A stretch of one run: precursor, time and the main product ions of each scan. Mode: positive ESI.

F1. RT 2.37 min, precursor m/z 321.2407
peakList:
- mz: 72.9573
  intensity: 5
- mz: 89.0599
  intensity: 7
- mz: 164.0173
  intensity: 6
- mz: 217.0022
  intensity: 7
- mz: 274.8528
  intensity: 13
- mz: 299.0630
  intensity: 6
- mz: 321.2411
  intensity: 100

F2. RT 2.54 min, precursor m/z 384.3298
peakList:
- mz: 92.0527
  intensity: 12
- mz: 124.9323
  intensity: 2
- mz: 131.0447
  intensity: 2
- mz: 224.8387
  intensity: 2
- mz: 267.0649
  intensity: 2
- mz: 296.2039
  intensity: 2
- mz: 324.3235
  intensity: 2
- mz: 366.2505
  intensity: 2
- mz: 377.9163
  intensity: 2
- mz: 384.3303
  intensity: 100

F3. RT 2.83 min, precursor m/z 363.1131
peakList:
- mz: 57.0704
  intensity: 100
- mz: 97.9293
  intensity: 7
- mz: 145.1724
  intensity: 6
- mz: 149.0234
  intensity: 77
- mz: 262.1272
  intensity: 9
- mz: 311.9068
  intensity: 8
- mz: 363.1122
  intensity: 44

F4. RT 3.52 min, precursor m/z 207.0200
peakList:
- mz: 84.9460
  intensity: 1
- mz: 115.9641
  intensity: 100
- mz: 116.9725
  intensity: 5
- mz: 133.9747
  intensity: 35
- mz: 138.9800
  intensity: 2
- mz: 142.9749
  intensity: 2
- mz: 156.9908
  intensity: 5
- mz: 165.9910
  intensity: 7
- mz: 184.0015
  intensity: 11

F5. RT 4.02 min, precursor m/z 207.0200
peakList:
- mz: 74.9378
  intensity: 1
- mz: 84.9457
  intensity: 1
- mz: 115.9641
  intensity: 100
- mz: 116.9728
  intensity: 4
- mz: 133.9747
  intensity: 37
- mz: 138.9802
  intensity: 2
- mz: 142.9751
  intensity: 2
- mz: 156.9908
  intensity: 5
- mz: 165.9910
  intensity: 7
- mz: 184.0016
  intensity: 12

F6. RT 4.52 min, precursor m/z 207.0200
peakList:
- mz: 84.9457
  intensity: 2
- mz: 102.9563
  intensity: 1
- mz: 115.9641
  intensity: 100
- mz: 116.9725
  intensity: 5
- mz: 133.9747
  intensity: 36
- mz: 138.9801
  intensity: 2
- mz: 142.9748
  intensity: 1
- mz: 156.9904
  intensity: 4
- mz: 165.9910
  intensity: 8
- mz: 184.0017
  intensity: 12

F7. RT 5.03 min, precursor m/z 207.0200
peakList:
- mz: 84.9458
  intensity: 1
- mz: 102.9562
  intensity: 1
- mz: 115.9641
  intensity: 100
- mz: 116.9725
  intensity: 5
- mz: 133.9747
  intensity: 36
- mz: 138.9800
  intensity: 1
- mz: 142.9753
  intensity: 1
- mz: 156.9909
  intensity: 4
- mz: 165.9911
  intensity: 6
- mz: 184.0016
  intensity: 11

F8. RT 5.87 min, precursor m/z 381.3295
peakList:
- mz: 113.0166
  intensity: 1
- mz: 129.0479
  intensity: 19
- mz: 131.0275
  intensity: 3
- mz: 145.0429
  intensity: 20
- mz: 147.0225
  intensity: 1
- mz: 347.2868
  intensity: 3
- mz: 347.7907
  intensity: 1
- mz: 363.3202
  intensity: 8
- mz: 365.2990
  intensity: 4
- mz: 381.3298
  intensity: 100

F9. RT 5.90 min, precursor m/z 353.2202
peakList:
- mz: 80.9478
  intensity: 3
- mz: 90.9764
  intensity: 2
- mz: 124.0870
  intensity: 30
- mz: 148.0875
  intensity: 15
- mz: 172.0874
  intensity: 2
- mz: 230.1403
  intensity: 100
- mz: 231.1431
  intensity: 6
- mz: 254.1399
  intensity: 2
- mz: 295.1672
  intensity: 2
- mz: 306.9061
  intensity: 2

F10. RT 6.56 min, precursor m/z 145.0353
peakList:
- mz: 62.9295
  intensity: 8
- mz: 84.9599
  intensity: 20
- mz: 97.0077
  intensity: 8
- mz: 102.9703
  intensity: 4
- mz: 103.9556
  intensity: 4
- mz: 118.9674
  intensity: 1
- mz: 120.9809
  intensity: 2
- mz: 121.9662
  intensity: 47
- mz: 122.0193
  intensity: 100
- mz: 140.0299
  intensity: 3

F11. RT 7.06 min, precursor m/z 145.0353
peakList:
- mz: 56.9653
  intensity: 1
- mz: 62.9296
  intensity: 2
- mz: 84.9598
  intensity: 32
- mz: 97.0076
  intensity: 9
- mz: 102.9705
  intensity: 9
- mz: 104.0087
  intensity: 2
- mz: 120.9810
  intensity: 1
- mz: 121.9662
  intensity: 11
- mz: 122.0193
  intensity: 100
- mz: 126.9557
  intensity: 2

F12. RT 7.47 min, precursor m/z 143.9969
peakList:
- mz: 71.9521
  intensity: 1
- mz: 84.9599
  intensity: 100
- mz: 97.0077
  intensity: 4
- mz: 102.9704
  intensity: 23
- mz: 116.0019
  intensity: 2
- mz: 120.0236
  intensity: 11
- mz: 120.9809
  intensity: 9
- mz: 121.9661
  intensity: 2
- mz: 122.0193
  intensity: 33
- mz: 134.0127
  intensity: 3

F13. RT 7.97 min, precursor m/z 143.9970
peakList:
- mz: 56.9653
  intensity: 3
- mz: 84.9598
  intensity: 100
- mz: 97.0079
  intensity: 6
- mz: 102.9703
  intensity: 22
- mz: 116.0021
  intensity: 1
- mz: 120.0235
  intensity: 15
- mz: 120.9809
  intensity: 11
- mz: 121.9662
  intensity: 1
- mz: 122.0192
  intensity: 33
- mz: 134.0127
  intensity: 1

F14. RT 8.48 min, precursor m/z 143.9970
peakList:
- mz: 56.9653
  intensity: 3
- mz: 71.9523
  intensity: 1
- mz: 84.9599
  intensity: 100
- mz: 97.0078
  intensity: 6
- mz: 98.0964
  intensity: 1
- mz: 102.9704
  intensity: 23
- mz: 120.0237
  intensity: 13
- mz: 120.9810
  intensity: 11
- mz: 121.9664
  intensity: 1
- mz: 122.0194
  intensity: 35

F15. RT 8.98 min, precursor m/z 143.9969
peakList:
- mz: 56.9653
  intensity: 3
- mz: 84.9599
  intensity: 100
- mz: 97.0076
  intensity: 6
- mz: 98.0964
  intensity: 1
- mz: 102.9704
  intensity: 24
- mz: 120.0236
  intensity: 13
- mz: 120.9810
  intensity: 10
- mz: 121.9662
  intensity: 3
- mz: 122.0193
  intensity: 33
- mz: 134.0125
  intensity: 3

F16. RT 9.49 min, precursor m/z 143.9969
peakList:
- mz: 56.9653
  intensity: 1
- mz: 84.9598
  intensity: 100
- mz: 97.0077
  intensity: 7
- mz: 102.9704
  intensity: 23
- mz: 120.0237
  intensity: 15
- mz: 120.9808
  intensity: 12
- mz: 121.9660
  intensity: 1
- mz: 122.0193
  intensity: 34
- mz: 134.0126
  intensity: 2
- mz: 143.9968
  intensity: 2

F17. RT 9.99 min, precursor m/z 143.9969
peakList:
- mz: 62.9295
  intensity: 3
- mz: 79.0183
  intensity: 3
- mz: 84.9599
  intensity: 100
- mz: 97.0078
  intensity: 8
- mz: 102.9703
  intensity: 20
- mz: 116.0020
  intensity: 4
- mz: 120.0238
  intensity: 14
- mz: 120.9806
  intensity: 9
- mz: 121.9663
  intensity: 15
- mz: 122.0193
  intensity: 49

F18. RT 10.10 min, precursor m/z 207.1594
peakList:
- mz: 84.9598
  intensity: 100
- mz: 102.9704
  intensity: 22
- mz: 120.9809
  intensity: 4
- mz: 124.0873
  intensity: 3
- mz: 125.9868
  intensity: 15
- mz: 143.9969
  intensity: 39
- mz: 148.0874
  intensity: 4
- mz: 149.0600
  intensity: 12
- mz: 165.1137
  intensity: 18
- mz: 166.0978
  intensity: 5

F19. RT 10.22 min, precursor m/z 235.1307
peakList:
- mz: 51.0441
  intensity: 6
- mz: 53.9106
  intensity: 5
- mz: 54.8930
  intensity: 5
- mz: 57.0704
  intensity: 7
- mz: 80.0863
  intensity: 6
- mz: 91.9124
  intensity: 7
- mz: 170.9443
  intensity: 8
- mz: 199.0874
  intensity: 6
- mz: 235.1309
  intensity: 100

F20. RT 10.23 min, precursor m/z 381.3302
peakList:
- mz: 129.0479
  intensity: 21
- mz: 139.0123
  intensity: 4
- mz: 145.0430
  intensity: 22
- mz: 260.7864
  intensity: 4
- mz: 363.3207
  intensity: 5
- mz: 381.3300
  intensity: 100

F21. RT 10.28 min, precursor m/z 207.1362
peakList:
- mz: 84.9598
  intensity: 43
- mz: 102.9702
  intensity: 5
- mz: 115.9641
  intensity: 100
- mz: 133.9745
  intensity: 39
- mz: 143.9971
  intensity: 25
- mz: 149.0600
  intensity: 9
- mz: 165.1137
  intensity: 4
- mz: 165.9908
  intensity: 5
- mz: 184.0019
  intensity: 16
- mz: 207.1390
  intensity: 5

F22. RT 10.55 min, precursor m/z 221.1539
peakList:
- mz: 72.9375
  intensity: 6
- mz: 90.9477
  intensity: 6
- mz: 113.9639
  intensity: 16
- mz: 131.9740
  intensity: 6
- mz: 133.9538
  intensity: 4
- mz: 138.9590
  intensity: 26
- mz: 156.9698
  intensity: 100
- mz: 157.9717
  intensity: 5
- mz: 174.9803
  intensity: 7
- mz: 179.9858
  intensity: 3

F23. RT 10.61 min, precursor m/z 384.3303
peakList:
- mz: 78.9475
  intensity: 4
- mz: 92.0530
  intensity: 13
- mz: 166.8668
  intensity: 5
- mz: 384.3299
  intensity: 100

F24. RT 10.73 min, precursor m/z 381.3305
peakList:
- mz: 80.0643
  intensity: 5
- mz: 116.9042
  intensity: 6
- mz: 145.0428
  intensity: 14
- mz: 168.8577
  intensity: 6
- mz: 381.3303
  intensity: 100

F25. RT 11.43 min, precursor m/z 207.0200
peakList:
- mz: 84.9458
  intensity: 2
- mz: 115.9641
  intensity: 100
- mz: 116.9724
  intensity: 5
- mz: 133.9747
  intensity: 34
- mz: 138.9799
  intensity: 2
- mz: 156.9909
  intensity: 4
- mz: 165.9910
  intensity: 7
- mz: 184.0017
  intensity: 11

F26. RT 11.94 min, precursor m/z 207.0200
peakList:
- mz: 74.9379
  intensity: 1
- mz: 115.9641
  intensity: 100
- mz: 116.9727
  intensity: 4
- mz: 133.9747
  intensity: 36
- mz: 138.9802
  intensity: 2
- mz: 156.9907
  intensity: 4
- mz: 165.9910
  intensity: 7
- mz: 184.0017
  intensity: 11

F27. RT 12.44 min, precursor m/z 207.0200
peakList:
- mz: 74.9380
  intensity: 1
- mz: 84.9459
  intensity: 1
- mz: 115.9642
  intensity: 100
- mz: 116.9725
  intensity: 6
- mz: 133.9747
  intensity: 39
- mz: 138.9801
  intensity: 1
- mz: 142.9753
  intensity: 2
- mz: 156.9908
  intensity: 5
- mz: 165.9910
  intensity: 9
- mz: 184.0016
  intensity: 13

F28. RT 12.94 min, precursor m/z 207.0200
peakList:
- mz: 115.9641
  intensity: 100
- mz: 116.9726
  intensity: 4
- mz: 133.9747
  intensity: 40
- mz: 138.9801
  intensity: 2
- mz: 142.9752
  intensity: 2
- mz: 156.9910
  intensity: 5
- mz: 165.9911
  intensity: 9
- mz: 184.0016
  intensity: 14

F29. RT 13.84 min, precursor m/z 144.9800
peakList:
- mz: 62.9295
  intensity: 20
- mz: 103.9556
  intensity: 12
- mz: 121.9662
  intensity: 100
- mz: 122.9700
  intensity: 2
- mz: 144.9822
  intensity: 3

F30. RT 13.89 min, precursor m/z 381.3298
peakList:
- mz: 90.9765
  intensity: 1
- mz: 102.8899
  intensity: 1
- mz: 129.0479
  intensity: 17
- mz: 131.0268
  intensity: 1
- mz: 145.0430
  intensity: 21
- mz: 147.0220
  intensity: 2
- mz: 347.2892
  intensity: 1
- mz: 363.3189
  intensity: 7
- mz: 365.2984
  intensity: 4
- mz: 381.3297
  intensity: 100

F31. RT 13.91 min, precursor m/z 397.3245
peakList:
- mz: 124.1106
  intensity: 2
- mz: 238.8734
  intensity: 3
- mz: 256.8866
  intensity: 3
- mz: 275.7932
  intensity: 2
- mz: 288.3123
  intensity: 2
- mz: 327.2182
  intensity: 3
- mz: 350.8739
  intensity: 3
- mz: 379.3141
  intensity: 100
- mz: 380.3163
  intensity: 13
- mz: 397.3245
  intensity: 37

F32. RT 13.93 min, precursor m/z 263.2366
peakList:
- mz: 262.1796
  intensity: 6
- mz: 263.1280
  intensity: 3
- mz: 263.1848
  intensity: 11
- mz: 263.2366
  intensity: 100

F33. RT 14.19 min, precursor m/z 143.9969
peakList:
- mz: 62.9296
  intensity: 15
- mz: 79.0181
  intensity: 40
- mz: 84.9599
  intensity: 51
- mz: 88.0233
  intensity: 30
- mz: 102.9705
  intensity: 13
- mz: 103.9558
  intensity: 10
- mz: 116.9719
  intensity: 7
- mz: 120.9650
  intensity: 24
- mz: 121.9663
  intensity: 100
- mz: 122.0193
  intensity: 18

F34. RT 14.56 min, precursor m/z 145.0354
peakList:
- mz: 62.9295
  intensity: 10
- mz: 84.9599
  intensity: 16
- mz: 97.0076
  intensity: 9
- mz: 102.9703
  intensity: 4
- mz: 103.9558
  intensity: 4
- mz: 104.0087
  intensity: 2
- mz: 120.9809
  intensity: 3
- mz: 121.9663
  intensity: 51
- mz: 122.0193
  intensity: 100
- mz: 140.0299
  intensity: 3

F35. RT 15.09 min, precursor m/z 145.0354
peakList:
- mz: 84.9599
  intensity: 32
- mz: 86.9734
  intensity: 1
- mz: 97.0077
  intensity: 12
- mz: 102.9703
  intensity: 8
- mz: 120.9810
  intensity: 5
- mz: 121.9660
  intensity: 9
- mz: 122.0193
  intensity: 100
- mz: 123.0233
  intensity: 1
- mz: 126.9556
  intensity: 2
- mz: 135.0077
  intensity: 2

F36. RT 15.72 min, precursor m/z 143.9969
peakList:
- mz: 56.9653
  intensity: 3
- mz: 84.9599
  intensity: 100
- mz: 97.0077
  intensity: 5
- mz: 102.9483
  intensity: 1
- mz: 102.9703
  intensity: 30
- mz: 120.0237
  intensity: 13
- mz: 120.9810
  intensity: 11
- mz: 121.9663
  intensity: 3
- mz: 122.0193
  intensity: 29
- mz: 134.0127
  intensity: 1

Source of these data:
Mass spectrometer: Q Exactive
Run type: blank
Method: C18 positive mode Q Exactive
Data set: ONR Primary - Human-Plasma
Keywords: GNPS, metabolomics, sleep, humans
